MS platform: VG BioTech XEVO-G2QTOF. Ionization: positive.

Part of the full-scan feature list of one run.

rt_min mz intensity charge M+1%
6.04 431.224 1.3e3 - -
6.04 531.223 8.6e2 - -
6.04 255.138 8.4e2 - -
6.04 1044.457 6.3e2 - -
6.04 317.175 1.7e3 - -
6.04 263.140 7.8e2 1 18
6.04 1087.509 9.4e2 - -
6.04 263.143 5.9e2 1 23
6.05 1043.475 1.9e3 - -
6.05 969.505 1.1e3 - -
6.05 533.220 1.0e3 1 35
6.05 549.319 6.7e2 - -
6.05 107.086 5.7e2 - -
6.05 431.217 9.3e2 - -
6.05 1008.561 6.9e2 1 37
6.05 509.179 6.8e2 - -
6.05 971.500 5.9e2 - -
6.05 312.117 5.5e2 2 35
6.05 521.294 8.8e2 - -
6.06 133.101 1.9e3 - -
6.06 212.136 1.3e3 1 18
6.06 175.112 7.6e2 - -
6.06 1043.457 7.6e2 - -
6.06 155.070 1.4e3 - -
6.06 147.117 7.5e2 - -
6.06 151.112 2.1e3 - -
6.07 194.125 6.0e2 - -
6.07 1043.476 8.5e2 - -
6.07 560.306 6.2e2 - -
6.07 549.329 5.5e2 - -
6.07 543.277 7.8e2 - -
6.07 567.237 7.0e2 - -
6.08 558.289 1.5e3 - -
6.08 451.240 5.5e2 - -
6.09 469.256 6.3e2 - -
6.09 441.300 7.3e2 - -
6.09 453.256 5.5e2 - -
6.12 453.265 5.4e2 1 28
6.12 532.327 6.2e2 1 40
6.12 265.161 7.5e2 - -
6.12 989.528 6.6e2 - -
6.12 201.164 1.6e3 - -
6.12 470.268 6.0e2 - -
6.13 112.018 7.8e2 - -
6.13 974.530 8.9e2 - -
6.13 451.263 6.6e2 - -
6.13 525.222 6.8e2 - -
6.14 973.535 1.5e3 - -
6.14 467.243 1.5e3 1 28
6.14 284.173 9.6e2 - -
6.14 265.159 7.0e2 - -
6.14 123.079 6.3e2 - -
6.14 504.298 9.4e2 - -
6.14 431.218 6.0e2 - -
6.14 549.226 9.2e2 1 20
6.14 309.187 6.2e2 - -
6.14 974.553 5.9e2 - -
6.15 267.175 7.3e2 1 20
6.15 449.238 7.2e2 - -
6.15 269.228 6.0e2 - -
6.15 532.325 8.7e2 - -
6.16 284.172 7.4e2 - -
6.16 221.191 5.7e2 - -
6.16 550.213 1.0e3 - -
6.16 449.230 9.9e2 - -
6.16 467.251 6.5e2 - -
6.16 487.267 6.1e2 - -
6.16 443.310 1.1e3 - -
6.17 569.234 1.6e3 - -
6.17 470.256 6.8e2 - -
6.17 551.221 1.4e3 - -
6.18 201.162 8.8e2 - -
6.18 426.306 8.0e2 - -
6.18 570.238 6.1e2 1 33
6.18 397.132 1.5e3 - -
6.18 407.294 1.5e3 - -
6.18 517.222 7.5e2 - -
6.19 433.236 7.0e2 - -
6.19 687.343 5.9e2 - -
6.19 441.301 9.5e2 - -
6.19 687.328 8.8e2 - -
6.19 423.288 1.4e3 1 20
6.19 226.180 1.3e3 - -
6.19 689.350 1.1e3 1 41
6.19 379.337 7.3e2 - -
6.20 505.223 9.6e2 - -
6.20 408.298 5.5e2 - -
6.20 517.225 1.4e3 - -
6.20 437.269 1.1e3 - -
6.20 441.296 6.9e2 - -
6.20 486.257 6.1e2 - -
6.20 549.271 1.4e3 - -
6.20 533.222 8.3e2 - -
6.21 423.292 1.2e3 - -
6.21 467.234 7.7e2 - -
6.21 453.258 7.9e2 - -
6.21 269.227 5.7e2 - -
6.22 1023.519 6.5e2 - -
6.22 1073.505 5.7e2 - -
6.22 1137.497 9.8e2 - -
6.22 615.313 7.2e2 - -
6.22 1042.521 8.6e2 - -
6.22 423.287 7.1e2 - -
6.22 1055.499 9.8e2 1 65
6.23 437.257 6.1e2 - -
6.23 1072.520 5.7e2 - -
6.23 433.236 5.5e2 - -
6.23 1071.497 1.5e3 - -
6.23 449.232 1.1e3 - -
6.23 365.143 8.9e2 - -
6.23 615.321 7.4e2 - -
6.23 1139.475 1.1e3 1 43
6.23 1059.523 9.2e2 - -
6.23 1041.528 1.1e3 - -
6.23 1053.491 5.5e2 - -
6.24 515.210 6.5e2 - -
6.24 553.248 6.1e2 - -
6.24 453.263 1.6e3 - -
6.24 533.221 1.4e3 - -
6.24 1072.501 9.7e2 - -
6.24 1041.509 9.1e2 - -
6.24 283.169 8.2e2 - -
6.24 586.263 7.7e2 - -
6.24 171.096 5.8e2 - -
6.24 1039.497 1.3e3 1 62
6.26 469.239 6.7e2 - -
6.26 417.243 8.0e2 - -
6.26 1021.495 5.6e2 - -
6.26 533.229 7.3e2 - -
6.27 472.278 1.2e3 - -
6.27 287.239 8.1e2 - -
6.27 451.239 9.7e2 - -
6.27 1057.487 5.6e2 - -
6.27 453.251 8.3e2 - -
6.28 472.272 6.6e2 - -
6.28 269.226 1.4e3 1 20
6.28 241.216 5.8e2 - -
6.28 287.237 9.6e2 - -
6.29 451.246 1.1e3 - -
6.29 708.359 7.7e2 - -
6.29 363.130 6.7e2 - -
6.29 261.222 9.5e2 - -
6.29 550.217 5.8e2 - -
6.30 708.348 6.7e2 - -
6.30 451.232 6.2e2 - -
6.30 708.374 1.5e3 1 34
6.31 549.215 2.1e3 - -
6.31 363.126 8.6e2 - -
6.31 708.368 1.7e3 - -
6.31 423.288 9.5e2 - -
6.31 451.239 7.6e2 - -
6.32 505.189 1.3e3 - -
6.32 552.237 6.7e2 - -
6.33 509.177 5.5e2 - -
6.34 203.179 1.7e3 1 19
6.34 472.277 9.8e2 1 26
6.34 534.342 1.2e3 - -
6.34 1015.522 7.0e2 - -
6.34 549.204 6.0e2 - -
6.35 286.188 1.1e3 - -
6.35 509.184 5.5e2 1 44
6.36 979.574 7.6e2 - -
6.36 454.268 1.2e3 - -
6.36 506.312 9.3e2 1 30
6.36 435.254 1.0e3 1 30
6.36 425.264 5.5e2 - -
6.36 425.270 5.7e2 - -
6.37 551.227 8.2e2 1 25
6.37 648.346 7.2e2 - -
6.37 454.263 1.0e3 - -
6.37 648.334 7.0e2 - -
6.37 534.349 7.2e2 - -
6.37 286.192 5.5e2 - -
6.38 434.236 5.9e2 - -
6.38 435.248 9.0e2 - -
6.38 265.159 6.8e2 - -
6.38 975.547 1.3e3 - -
6.38 957.540 5.5e2 - -
6.39 976.540 7.3e2 - -
6.39 434.242 1.3e3 - -
6.40 525.224 9.8e2 - -
6.40 265.155 6.8e2 - -
6.40 955.526 6.6e2 - -
6.40 973.531 1.8e3 1 63
6.40 648.339 5.5e2 - -
6.40 269.190 1.2e3 - -
6.40 323.199 9.5e2 - -
6.40 415.227 1.6e3 1 23
6.40 973.521 1.4e3 1 82
6.40 991.559 6.1e2 1 60
6.41 453.255 1.8e3 - -
6.41 973.552 9.2e2 - -
6.41 284.174 8.0e2 - -
6.41 1011.497 6.5e2 - -
6.41 532.326 1.4e3 - -
6.41 265.159 1.0e3 1 23
6.41 1011.477 5.9e2 1 45
6.41 285.190 7.9e2 - -
6.41 525.234 6.8e2 - -
6.41 505.306 6.2e2 - -
6.42 990.556 7.5e2 - -
6.42 525.217 6.3e2 - -
6.42 525.225 8.2e2 - -
6.42 471.273 6.6e2 - -
6.42 435.253 1.5e3 - -
6.43 516.215 1.9e3 - -
6.43 533.222 9.7e2 1 25
6.43 516.202 8.0e2 - -
6.43 417.247 5.8e2 - -
6.43 973.516 7.2e2 - -
6.43 265.163 6.4e2 - -
6.43 517.213 6.2e2 - -
6.44 435.261 9.5e2 - -
6.44 265.158 6.0e2 - -
6.44 441.301 7.8e2 - -
6.44 425.301 6.8e2 - -
6.44 443.319 5.8e2 - -
6.45 405.280 6.5e2 - -
6.45 443.314 5.6e2 - -
6.45 452.259 5.5e2 - -
6.45 393.316 7.1e2 1 30
6.45 423.289 1.0e3 - -
6.45 837.436 6.0e2 1 67
6.46 691.372 7.5e2 - -
6.47 709.380 1.3e3 1 57
6.48 691.362 6.2e2 - -
6.48 457.293 7.2e2 - -
6.48 705.352 5.9e2 - -
6.48 457.300 6.3e2 - -
6.48 440.290 9.3e2 - -
6.48 407.297 7.5e2 1 27
6.49 469.258 1.1e3 - -
6.49 691.370 1.4e3 1 39
6.50 472.283 9.7e2 - -
6.50 527.246 7.9e2 - -
6.51 977.564 8.3e2 - -
6.51 294.192 1.4e3 - -
6.51 1015.520 1.4e3 - -
6.51 469.259 1.2e3 - -
6.51 284.614 1.0e3 - -
6.51 994.597 8.5e2 1 56
6.51 534.343 1.2e3 1 32
6.52 691.368 8.8e2 - -
6.52 999.534 7.0e2 1 81
6.52 312.205 6.8e2 - -
6.52 265.159 2.1e3 1 28
6.52 527.241 1.2e3 - -
6.52 437.267 1.1e3 - -
6.52 959.547 7.8e2 - -
6.52 426.312 5.7e2 - -
6.52 171.102 1.7e3 1 12
6.52 455.273 9.0e2 - -
6.52 263.145 5.7e2 - -
6.52 994.586 9.6e2 - -
6.52 418.246 6.4e2 - -
6.52 691.377 5.7e2 - -
6.53 143.070 1.3e3 - -
6.53 999.555 7.6e2 1 41
6.53 472.279 1.9e3 1 32
6.53 294.194 1.7e3 - -
6.53 1016.525 7.9e2 - -
6.53 977.564 7.5e2 - -
6.53 943.552 7.4e2 1 23
6.53 517.245 6.0e2 2 48
6.53 418.242 5.8e2 - -
6.53 437.260 1.5e3 - -
6.53 959.554 1.0e3 1 61
6.53 487.268 5.5e2 - -
6.54 1015.501 7.8e2 1 79
6.54 977.547 6.2e2 - -
6.54 924.535 6.4e2 - -
6.54 1015.526 1.2e3 - -
6.54 266.162 6.1e2 - -
6.54 923.534 9.1e2 - -
6.55 527.250 6.3e2 - -
6.55 509.233 5.8e2 - -
6.55 469.253 7.8e2 - -
6.56 284.174 8.7e2 - -
6.56 201.163 7.1e2 - -
6.57 488.296 9.6e2 - -
6.57 488.303 1.0e3 - -
6.57 451.240 5.5e2 - -
6.59 661.256 6.9e2 1 38
6.59 451.254 6.5e2 - -
6.61 111.020 1.9e3 - -
6.61 293.197 6.9e2 - -
6.62 465.223 5.8e2 - -
6.62 158.961 8.2e2 - -
6.63 470.261 9.5e2 - -
6.63 486.285 7.3e2 - -
6.63 365.142 8.9e2 - -
6.63 439.283 8.1e2 - -
6.63 527.193 7.3e2 - -
6.64 265.157 5.7e2 - -
6.64 293.189 8.5e2 - -
6.65 433.238 1.6e3 - -
6.65 241.196 7.9e2 - -
6.65 259.207 1.3e3 - -
6.65 514.316 8.3e2 - -
6.65 602.316 6.6e2 1 31
6.65 265.159 7.4e2 - -
6.66 610.268 7.6e2 - -
6.66 551.231 1.6e3 - -
6.66 486.285 1.2e3 - -
6.66 533.229 1.1e3 - -
6.66 285.184 6.6e2 - -
6.66 533.220 1.1e3 1 42
6.66 147.120 6.9e2 - -
6.66 270.229 5.8e2 - -
6.67 609.283 9.9e2 - -
6.67 149.133 6.7e2 - -
6.67 201.163 6.9e2 1 16
6.67 616.362 6.5e2 1 30
6.68 269.226 2.0e3 - -
6.68 627.233 6.5e2 - -
6.68 593.289 6.2e2 1 38
6.68 107.085 5.8e2 - -
6.68 147.116 9.8e2 - -
6.68 121.101 9.2e2 - -
6.68 161.132 9.3e2 1 14
6.68 175.148 6.8e2 - -
6.69 235.206 1.5e3 - -
6.69 504.304 7.4e2 - -
6.69 283.166 9.1e2 - -
6.69 616.369 7.1e2 - -
6.70 768.386 6.2e2 - -
6.70 504.295 1.6e3 - -
6.70 794.429 1.8e3 - -
6.70 488.273 8.7e2 - -
6.70 203.180 8.6e2 - -
6.70 672.345 6.9e2 1 45
6.70 616.376 5.6e2 - -
6.70 833.438 8.4e2 1 67
6.71 1235.632 6.0e2 1 51
6.71 256.214 9.5e2 - -
6.71 273.221 2.1e3 - -
6.71 795.436 1.2e3 - -
6.71 833.447 9.9e2 1 57
6.71 768.408 9.2e2 1 25
6.71 789.336 6.9e2 1 33
6.71 777.335 1.7e3 - -
6.71 125.096 7.4e2 - -
6.71 778.830 7.2e2 2 56
6.72 671.344 1.9e3 - -
6.72 170.087 7.3e2 - -
6.72 251.178 5.6e2 1 20
6.72 794.432 2.1e3 - -
6.72 795.425 8.4e2 - -
6.72 501.322 6.9e2 - -
6.72 777.835 1.2e3 2 97
6.72 810.426 7.9e2 1 29
6.72 387.268 1.3e3 - -
6.72 532.327 9.5e2 - -
6.72 776.837 6.5e2 - -
6.72 274.223 5.8e2 - -
6.72 442.302 1.5e3 - -
6.72 483.309 1.2e3 - -
6.72 768.404 8.9e2 - -
6.72 819.428 8.6e2 - -
6.72 123.080 6.9e2 - -
6.72 287.240 5.6e2 - -
6.73 776.334 9.0e2 - -
6.73 788.323 8.3e2 - -
6.73 394.147 6.1e2 2 59
6.73 442.307 1.1e3 - -
6.74 778.839 7.0e2 - -
6.74 768.415 7.3e2 - -
6.74 403.150 6.1e2 - -
6.74 267.172 6.3e2 - -
6.75 788.347 6.2e2 - -
6.75 778.345 5.7e2 - -
6.75 467.250 6.5e2 - -
6.76 1233.616 5.6e2 - -
6.78 109.028 8.7e2 - -
6.78 364.017 7.5e2 - -
6.78 479.103 7.4e2 - -
6.78 109.101 6.7e2 - -
6.78 81.070 7.9e2 - -
6.78 85.028 7.1e2 - -
6.78 471.278 6.1e2 - -
6.78 543.167 5.9e2 - -
6.78 159.027 5.7e2 - -
6.78 461.092 5.5e2 - -
6.78 105.018 1.9e3 - -
6.78 468.248 1.3e3 - -
6.78 1006.530 1.1e3 1 61
6.79 1011.463 1.2e3 - -
6.79 147.116 1.1e3 - -
6.79 532.314 2.1e3 - -
6.79 1006.546 1.0e3 1 39
6.79 145.049 8.9e2 1 15
6.79 487.257 7.1e2 - -
6.79 119.085 7.7e2 - -
6.79 990.530 1.4e3 1 49
6.79 364.021 7.1e2 - -
6.79 161.133 6.0e2 - -
6.79 486.254 8.4e2 - -
6.79 1029.415 7.2e2 - -
6.79 407.291 5.5e2 - -
6.80 504.282 1.3e3 - -
